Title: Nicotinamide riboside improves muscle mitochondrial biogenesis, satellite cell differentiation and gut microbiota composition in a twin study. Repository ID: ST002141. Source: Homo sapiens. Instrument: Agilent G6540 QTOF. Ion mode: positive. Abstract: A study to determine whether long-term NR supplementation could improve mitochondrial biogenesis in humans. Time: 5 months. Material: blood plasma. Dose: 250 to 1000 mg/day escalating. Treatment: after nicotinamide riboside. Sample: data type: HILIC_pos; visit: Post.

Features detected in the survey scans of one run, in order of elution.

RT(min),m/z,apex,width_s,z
1.52,476.311,8.6e2,6,-
1.52,364.309,6.9e2,5,-
1.52,237.231,5.9e2,8,-
1.52,540.305,4.9e2,9,-
1.52,156.113,4.5e2,9,-
1.52,214.181,4.2e2,7,-
1.53,132.102,2.1e3,8,-
1.53,242.222,6.8e2,9,-
1.53,574.318,6.8e2,7,-
1.53,322.285,6.4e2,14,-
1.53,59.060,4.9e2,13,-
1.53,440.383,4.6e2,25,-
1.53,507.362,4.5e2,4,-
1.54,154.062,2.1e3,3,-
1.54,273.085,1.9e3,2,-
1.54,492.307,1.5e3,6,-
1.54,336.316,9.1e2,9,-
1.54,110.035,5.0e2,2,-
1.54,630.182,4.6e2,4,-
1.54,593.333,4.5e2,4,-
1.54,234.098,4.5e2,5,-
1.54,665.458,4.0e2,9,-
1.55,181.084,2.0e3,4,-
1.55,159.028,1.7e3,4,-
1.55,72.081,1.1e3,2,-
1.55,428.337,9.3e2,9,-
1.55,199.129,7.0e2,26,-
1.55,584.263,4.9e2,7,-
1.55,170.128,4.2e2,7,-
1.55,170.093,4.2e2,3,-
1.55,372.274,3.9e2,6,-
1.56,194.119,1.6e3,6,-
1.56,391.285,7.0e2,7,-
1.56,565.569,6.4e2,7,-
1.56,175.002,6.0e2,4,-
1.56,237.235,6.0e2,7,-
1.56,181.133,5.1e2,18,-
1.56,210.161,5.0e2,10,-
1.56,213.142,4.9e2,7,-
1.56,148.112,4.2e2,15,-
1.56,382.376,3.9e2,4,-
1.57,311.315,1.1e3,9,-
1.57,453.397,8.7e2,52,-
1.57,964.647,7.5e2,2,-
1.57,963.638,7.4e2,3,-
1.57,309.300,5.6e2,5,-
1.57,136.050,5.6e2,13,-
1.57,146.027,4.9e2,4,-
1.57,205.065,4.6e2,11,-
1.58,490.290,2.2e3,4,1
1.58,301.119,1.1e3,4,-
1.58,434.201,7.3e2,2,-
1.58,382.141,6.4e2,3,-
1.58,347.233,4.9e2,4,-
1.58,90.935,4.8e2,15,-
1.58,475.283,3.8e2,4,-
1.59,282.279,9.0e2,7,-
1.59,229.199,6.1e2,5,-
1.59,193.142,5.5e2,9,-
1.59,195.147,4.2e2,4,-
1.59,404.299,3.9e2,2,-
1.60,337.142,1.0e3,8,-
1.60,679.504,5.3e2,10,-
1.60,391.345,5.3e2,4,-
1.60,251.153,4.6e2,4,-
1.61,158.154,1.5e3,9,-
1.61,220.060,1.3e3,3,-
1.61,540.366,6.9e2,6,1
1.61,585.230,5.4e2,4,1
1.61,606.311,4.9e2,7,-
1.61,409.375,4.6e2,4,-
1.62,130.050,8.4e2,4,-
1.62,312.156,6.9e2,6,-
1.62,659.512,4.3e2,14,-
1.63,295.106,2.0e3,4,-
1.63,150.127,5.0e2,20,-
1.64,59.073,2.4e3,3,-
1.64,396.357,4.6e2,13,-
1.65,58.065,1.3e3,4,-
1.65,292.154,1.2e3,4,-
1.65,371.166,8.6e2,2,-
1.65,182.985,5.3e2,7,-
1.66,213.196,5.0e2,9,-
1.66,195.182,4.4e2,6,-
1.67,513.418,8.7e2,13,-
1.67,381.342,5.5e2,10,-
1.68,466.330,1.6e3,4,1
1.68,156.113,4.6e2,5,-
1.68,148.111,4.4e2,4,-
1.69,114.090,8.1e2,20,-
1.69,218.187,7.2e2,2,-
1.69,206.102,6.1e2,4,-
1.70,777.692,7.6e2,4,-
1.70,272.235,7.5e2,4,-
1.70,123.091,4.8e2,5,-
1.70,761.589,4.5e2,6,-
1.70,300.200,3.9e2,10,-
1.71,593.331,8.4e2,4,-
1.71,210.160,7.0e2,7,-
1.71,173.081,6.4e2,3,-
1.71,565.564,5.7e2,18,-
1.71,358.208,5.7e2,2,-
1.71,228.123,5.7e2,3,-
1.71,171.150,4.1e2,12,-
1.72,346.223,1.7e3,4,-
1.72,289.187,1.7e3,3,-
1.72,234.043,9.3e2,5,-
1.72,130.097,6.2e2,4,-
1.72,154.073,5.9e2,4,-
1.72,498.398,5.0e2,16,-
1.72,364.142,4.5e2,12,-
1.72,585.475,4.4e2,10,-
1.73,548.274,1.7e3,4,1
1.73,132.066,4.4e2,3,-
1.73,365.344,4.1e2,7,-
1.73,495.324,4.1e2,11,-
1.73,251.155,4.1e2,6,-
1.73,119.088,3.8e2,6,-
1.74,384.348,1.5e3,9,-
1.74,226.181,8.6e2,16,-
1.74,130.049,6.2e2,4,-
1.74,679.510,5.8e2,9,-
1.74,195.150,4.9e2,7,-
1.75,485.358,1.6e3,3,1
1.75,336.314,9.6e2,18,-
1.75,428.335,8.9e2,12,-
1.75,213.139,4.3e2,6,-
1.76,244.191,1.6e3,14,-
1.76,524.275,1.5e3,4,1
1.76,290.160,5.4e2,4,-
1.76,319.284,4.1e2,24,-
1.77,201.160,5.8e2,3,-
1.77,169.132,5.6e2,7,-
1.77,352.320,4.4e2,4,-
1.77,410.347,4.2e2,38,-
1.77,354.338,4.0e2,13,-
1.77,787.601,4.0e2,20,-
1.78,221.092,6.2e2,3,-
1.78,534.316,5.6e2,5,-
1.78,398.374,4.7e2,2,-
1.78,136.051,4.3e2,8,-
1.79,129.102,1.6e3,4,-
1.79,707.493,7.0e2,15,-
1.79,316.322,6.8e2,10,-
1.79,157.170,5.9e2,18,-
1.79,256.175,4.5e2,6,-
1.79,325.201,4.5e2,13,-
1.79,141.102,3.9e2,6,-
1.80,482.324,1.9e3,4,1
1.80,460.277,6.8e2,4,-
1.80,203.065,6.3e2,9,-
1.80,505.308,4.7e2,2,-
1.80,340.175,4.6e2,4,-
1.80,229.197,4.3e2,10,-
1.81,302.197,2.1e3,4,-
1.81,181.054,1.4e3,3,-
1.81,532.440,5.2e2,10,-
1.81,153.103,4.6e2,4,-
1.81,223.217,4.6e2,6,-
1.81,156.114,4.4e2,7,-
1.81,202.180,4.4e2,5,-
1.82,243.288,8.0e2,6,-
1.82,195.186,6.0e2,9,-
1.82,358.093,5.7e2,8,-
1.82,193.143,5.2e2,9,-
1.82,214.182,4.7e2,10,-
1.82,243.205,4.6e2,4,-
1.83,134.118,1.4e3,3,-
1.83,230.140,1.3e3,3,-
1.83,428.338,8.7e2,26,-
1.83,199.131,7.6e2,6,-
1.84,226.082,2.0e3,3,-
1.84,234.221,6.5e2,4,-
1.84,264.125,6.3e2,7,-
1.84,181.169,5.4e2,9,-
1.84,372.273,4.8e2,9,-
1.84,334.112,3.8e2,3,-
1.85,180.088,6.9e2,4,-
1.85,365.346,4.5e2,18,-
1.85,307.129,4.3e2,13,-
1.86,122.054,1.0e3,19,-
1.86,257.222,7.9e2,7,-
1.86,333.301,6.1e2,6,-
1.86,419.229,4.3e2,3,-
1.86,472.371,3.9e2,7,-
1.87,260.070,1.5e3,4,-
1.87,344.208,1.3e3,4,-
1.87,225.124,9.4e2,6,-
1.87,157.133,7.1e2,6,-
1.87,128.027,5.1e2,3,-
1.87,59.060,4.6e2,4,-
1.87,111.091,3.8e2,7,-
1.88,226.107,1.8e3,4,-
1.88,356.194,1.7e3,4,-
1.88,139.050,1.3e3,4,-
1.88,227.171,1.2e3,5,-
1.88,212.146,1.1e3,7,-
1.88,147.076,8.8e2,5,-
1.88,129.066,7.5e2,5,-
1.88,337.275,6.4e2,4,-
1.88,293.077,5.4e2,4,-
1.88,197.129,4.7e2,7,-
1.89,538.349,9.2e2,9,-
1.89,266.223,8.7e2,4,-
1.89,322.286,6.8e2,12,-
1.89,262.253,5.3e2,17,-
1.89,416.262,5.2e2,4,-
1.89,300.200,4.2e2,5,-
1.90,288.290,1.9e3,35,-
1.90,342.177,9.7e2,4,-
1.90,84.044,5.3e2,2,-
1.90,538.537,5.3e2,27,-
1.90,251.153,3.8e2,6,-
1.91,181.072,1.2e3,4,-
1.91,301.118,8.3e2,8,-
1.91,100.050,8.1e2,3,-
1.91,312.156,6.0e2,9,-
1.91,111.055,4.9e2,16,-
1.92,454.293,2.4e3,4,1
1.92,485.358,1.1e3,4,1
1.92,391.284,7.2e2,43,-
1.92,378.325,6.6e2,37,-
1.92,243.685,5.8e2,4,-
1.92,710.205,5.4e2,37,-
1.92,613.286,4.1e2,6,-
1.92,181.169,4.0e2,19,-
1.93,476.276,1.1e3,4,-
1.93,530.321,8.0e2,5,-
1.93,359.126,6.6e2,3,-
1.93,196.146,4.1e2,4,-
1.94,434.232,1.4e3,5,-
1.94,299.140,1.2e3,5,-
1.94,143.155,7.6e2,4,-
1.94,221.170,7.2e2,5,-
1.94,90.935,6.6e2,13,-
1.96,230.140,8.7e2,5,-
1.96,112.039,7.7e2,5,-
1.96,229.200,6.4e2,5,-
1.96,313.156,5.7e2,2,-
1.97,168.122,7.2e2,33,-
1.97,551.211,5.4e2,3,-
1.98,199.127,8.6e2,9,-
1.98,282.279,7.9e2,19,-
1.98,1074.558,6.4e2,2,-
1.98,256.174,4.5e2,4,-
1.98,347.315,4.3e2,12,-
1.99,1051.576,2.1e3,3,1
1.99,564.248,1.2e3,5,1
1.99,570.255,1.1e3,5,-
1.99,538.540,5.7e2,14,-
1.99,1073.563,5.2e2,4,-
1.99,675.676,4.4e2,20,-
2.00,235.120,1.3e3,3,-
2.00,548.333,1.2e3,5,-
2.00,206.117,8.2e2,5,-
2.00,351.327,5.7e2,5,-
2.00,283.175,5.5e2,27,-
2.00,591.180,5.1e2,4,-
2.00,156.113,4.4e2,10,-
2.00,222.113,3.9e2,13,-
2.01,105.954,1.7e3,20,-
2.01,336.318,9.3e2,6,-
2.01,174.125,9.1e2,7,-
2.01,1049.559,8.0e2,4,1
2.01,708.496,5.1e2,29,-
2.01,157.135,4.9e2,7,-
2.01,237.230,4.7e2,2,-
2.01,810.598,4.6e2,4,-
2.01,245.143,4.5e2,2,-
2.01,171.149,4.2e2,18,-
2.02,540.248,1.3e3,4,1
2.02,352.166,1.2e3,4,-
2.02,1025.561,8.9e2,3,1
2.02,142.098,6.2e2,7,-
2.02,109.077,5.9e2,3,-
2.02,406.202,4.2e2,17,-
2.02,251.152,4.2e2,6,-
2.03,601.264,1.8e3,5,1
2.03,288.179,8.9e2,6,-
2.03,546.257,8.3e2,7,-
2.03,285.298,8.3e2,18,-
2.03,381.338,8.2e2,9,-
2.03,557.445,7.7e2,16,-
2.03,549.334,4.2e2,2,-
2.04,534.316,1.6e3,6,-
2.04,199.131,7.5e2,4,-
2.04,337.313,5.2e2,5,-
2.04,672.526,4.6e2,61,-
2.04,290.197,4.3e2,3,-
2.04,111.091,4.0e2,8,-
2.04,601.215,3.9e2,5,-
2.04,484.411,3.9e2,13,-
2.05,340.351,5.0e2,16,-
2.05,984.610,4.4e2,5,-
2.06,542.258,5.1e2,2,-
2.06,456.215,4.9e2,4,-
2.06,289.292,4.5e2,20,-
2.07,180.102,5.2e2,7,-
2.07,535.320,4.7e2,4,-
2.07,213.194,4.6e2,12,-
2.07,520.274,4.3e2,5,-
2.08,378.177,1.3e3,5,1
2.08,983.607,7.6e2,5,-
2.08,385.349,5.9e2,35,-
2.09,248.093,2.2e3,4,-
2.09,959.606,1.9e3,4,1
2.09,308.295,1.6e3,97,1
2.09,147.076,1.5e3,4,-
2.09,522.259,1.4e3,9,1
2.09,981.590,1.2e3,4,1
2.09,518.263,1.1e3,4,-
2.09,112.051,1.1e3,3,-
2.09,961.625,9.1e2,3,1
2.09,136.075,5.0e2,8,-
2.09,296.161,4.9e2,7,-
2.10,148.043,2.2e3,8,-
2.10,247.107,1.0e3,6,-
2.10,301.140,8.9e2,4,-
2.10,84.045,7.6e2,4,-
2.10,498.398,5.1e2,4,-
2.10,797.330,4.0e2,3,-
2.10,645.497,4.0e2,5,-
2.11,126.066,9.3e2,4,-
2.11,129.067,7.1e2,6,-
2.11,277.200,5.6e2,5,-
2.12,409.371,9.0e2,39,-
2.12,229.198,6.7e2,12,-
2.12,440.380,4.7e2,6,-
2.12,569.196,4.1e2,4,-
2.13,537.535,1.3e3,32,-
2.13,322.284,6.8e2,12,-
2.13,656.312,6.2e2,4,-
2.13,251.156,4.4e2,4,-
2.13,199.180,4.1e2,13,-
2.13,266.220,3.9e2,4,-
2.14,274.165,1.4e3,4,-
2.14,468.307,4.3e2,12,-
2.15,146.118,8.4e2,4,-
2.15,300.202,5.6e2,31,-
2.15,675.674,5.0e2,10,-
2.15,183.149,4.6e2,6,-
2.16,977.560,1.9e3,4,1
2.16,139.123,1.4e3,8,-
2.16,193.143,9.0e2,5,-
2.16,337.273,8.0e2,4,-
2.16,333.145,7.9e2,6,-
2.16,166.073,7.5e2,4,-
2.16,359.124,7.4e2,8,-
2.16,577.209,5.5e2,4,-
2.16,312.158,5.4e2,17,-
2.16,999.539,5.3e2,4,-
2.16,538.231,5.1e2,7,-
2.16,251.185,4.9e2,5,-
2.17,350.326,2.3e3,108,-
2.17,516.248,1.5e3,4,1
2.17,357.686,1.0e3,3,2
2.17,242.222,6.6e2,11,-
2.17,567.181,6.3e2,5,-
2.17,150.127,5.8e2,6,-
2.17,396.354,4.5e2,8,-
2.18,697.337,1.5e3,4,1
2.18,953.559,5.4e2,3,-
2.18,156.112,5.1e2,9,-
2.19,931.579,9.5e2,4,-
2.19,440.385,5.3e2,5,-
2.19,386.125,5.0e2,4,-
2.19,319.285,4.4e2,2,-
2.19,334.140,4.2e2,6,-
2.19,365.341,4.0e2,6,-
2.20,332.206,5.0e2,4,-
2.21,230.140,8.4e2,6,-
2.21,322.286,8.1e2,9,-
2.21,196.145,5.6e2,6,-
2.21,131.163,5.2e2,4,-
2.21,170.127,4.5e2,4,-
2.21,907.575,4.2e2,2,-
2.21,289.295,4.1e2,7,-
2.22,498.259,1.5e3,5,-
2.22,227.174,1.3e3,32,-
2.22,210.160,5.0e2,6,-
2.22,155.117,4.1e2,10,-
2.22,186.111,4.0e2,6,-
2.23,428.384,7.7e2,15,-
2.25,707.491,6.8e2,15,1
2.25,448.309,4.6e2,5,-
2.25,251.152,4.3e2,9,-
2.25,280.240,4.0e2,10,-
2.25,290.286,3.9e2,6,-
2.26,452.276,1.4e3,4,-
2.26,659.513,4.3e2,30,-
2.27,224.129,4.7e2,8,-
2.27,222.111,4.3e2,11,-
2.27,466.314,4.1e2,5,-
2.28,90.091,1.1e3,4,-
2.28,428.340,9.3e2,11,-
2.28,474.259,7.5e2,4,-
2.28,386.122,6.4e2,7,-
2.28,251.184,5.5e2,9,-
2.28,398.375,4.6e2,12,-
2.28,408.332,4.4e2,14,-
